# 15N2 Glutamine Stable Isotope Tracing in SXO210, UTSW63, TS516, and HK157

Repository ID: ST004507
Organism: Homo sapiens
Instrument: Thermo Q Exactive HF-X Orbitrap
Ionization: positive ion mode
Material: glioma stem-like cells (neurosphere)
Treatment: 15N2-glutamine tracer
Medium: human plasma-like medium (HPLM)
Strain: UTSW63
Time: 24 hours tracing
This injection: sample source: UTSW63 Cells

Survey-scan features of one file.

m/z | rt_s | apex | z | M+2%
349.861 | 358 | 3.8e4 | - | -
330.855 | 358 | 3.6e4 | - | -
245.935 | 358 | 3.1e4 | - | -
282.850 | 358 | 2.5e4 | - | -
232.936 | 358 | 2.4e4 | - | -
335.027 | 358 | 2.2e4 | - | -
236.072 | 358 | 2.0e4 | - | -
205.943 | 359 | 5.0e4 | - | -
335.868 | 359 | 3.4e4 | - | -
118.088 | 359 | 2.3e4 | - | -
186.035 | 359 | 2.2e4 | - | -
269.896 | 360 | 5.2e4 | - | -
285.870 | 360 | 4.5e4 | - | -
190.107 | 360 | 3.5e4 | - | -
367.815 | 360 | 3.2e4 | - | -
265.955 | 360 | 2.6e4 | - | -
311.907 | 360 | 2.1e4 | - | -
281.928 | 360 | 2.1e4 | - | -
147.959 | 360 | 2.1e4 | - | -
138.055 | 360 | 2.1e4 | - | -
301.844 | 361 | 2.0e4 | - | -
384.915 | 362 | 2.1e4 | - | -
104.107 | 364 | 1.5e5 | - | -
268.863 | 364 | 2.2e4 | - | -
265.034 | 366 | 1.6e5 | 1 | -
152.055 | 366 | 3.7e4 | - | -
282.896 | 366 | 3.6e4 | - | -
120.102 | 366 | 3.2e4 | - | -
132.080 | 366 | 2.9e4 | - | -
129.066 | 366 | 2.2e4 | - | -
287.015 | 366 | 2.0e4 | - | -
249.060 | 367 | 1.8e5 | 1 | -
146.059 | 367 | 7.5e4 | - | -
331.063 | 367 | 3.4e4 | - | -
144.080 | 368 | 4.5e4 | - | -
95.043 | 368 | 3.2e4 | - | -
161.164 | 368 | 2.5e4 | - | -
114.054 | 369 | 2.6e5 | - | -
135.002 | 369 | 2.2e5 | - | -
166.107 | 369 | 1.1e5 | - | -
150.976 | 369 | 7.2e4 | - | -
178.873 | 369 | 4.6e4 | - | -
216.993 | 369 | 4.5e4 | - | -
146.018 | 369 | 3.7e4 | - | -
236.037 | 369 | 3.7e4 | - | -
158.018 | 369 | 3.2e4 | - | -
164.066 | 369 | 3.1e4 | - | -
281.008 | 369 | 3.1e4 | - | -
359.016 | 369 | 2.6e4 | - | -
156.984 | 369 | 2.5e4 | - | -
172.958 | 369 | 2.4e4 | - | -
341.016 | 369 | 2.3e4 | - | -
209.995 | 369 | 2.2e4 | - | -
287.087 | 369 | 2.2e4 | - | -
133.031 | 371 | 1.3e5 | - | -
104.052 | 371 | 5.8e4 | - | -
277.013 | 371 | 5.3e4 | - | -
195.011 | 371 | 4.0e4 | - | -
194.022 | 371 | 3.8e4 | - | -
374.990 | 371 | 2.8e4 | - | -
90.074 | 371 | 2.6e4 | - | -
292.987 | 371 | 2.5e4 | - | -
232.966 | 371 | 2.4e4 | - | -
208.934 | 371 | 2.1e4 | - | -
272.124 | 372 | 3.3e4 | - | -
302.973 | 372 | 2.8e4 | - | -
118.114 | 372 | 2.2e4 | - | -
185.164 | 372 | 2.2e4 | - | -
364.841 | 374 | 3.0e4 | - | -
212.032 | 374 | 2.7e4 | - | -
165.054 | 374 | 2.6e4 | - | -
228.195 | 374 | 2.4e4 | - | -
207.158 | 374 | 2.4e4 | - | -
300.862 | 374 | 2.3e4 | - | -
348.867 | 375 | 4.0e4 | - | -
186.033 | 375 | 3.8e4 | - | -
360.954 | 375 | 3.2e4 | - | -
294.928 | 375 | 3.0e4 | - | -
190.107 | 375 | 2.6e4 | - | -
165.090 | 375 | 2.6e4 | - | -
115.094 | 375 | 2.6e4 | - | -
222.004 | 376 | 1.4e5 | - | -
184.064 | 376 | 5.2e4 | - | -
248.004 | 376 | 3.1e4 | - | -
286.942 | 376 | 2.9e4 | - | -
268.863 | 376 | 2.9e4 | - | -
162.129 | 376 | 2.7e4 | - | -
143.994 | 376 | 2.2e4 | - | -
217.049 | 376 | 2.0e4 | - | -
263.060 | 376 | 2.0e4 | - | -
266.864 | 378 | 1.3e5 | - | -
278.954 | 378 | 9.9e4 | - | -
290.882 | 378 | 7.0e4 | - | -
316.079 | 378 | 4.7e4 | - | -
346.977 | 378 | 3.3e4 | - | -
116.107 | 378 | 3.3e4 | - | -
226.987 | 378 | 3.3e4 | - | -
90.074 | 378 | 2.5e4 | - | -
352.967 | 378 | 2.4e4 | - | -
165.012 | 378 | 2.2e4 | - | -
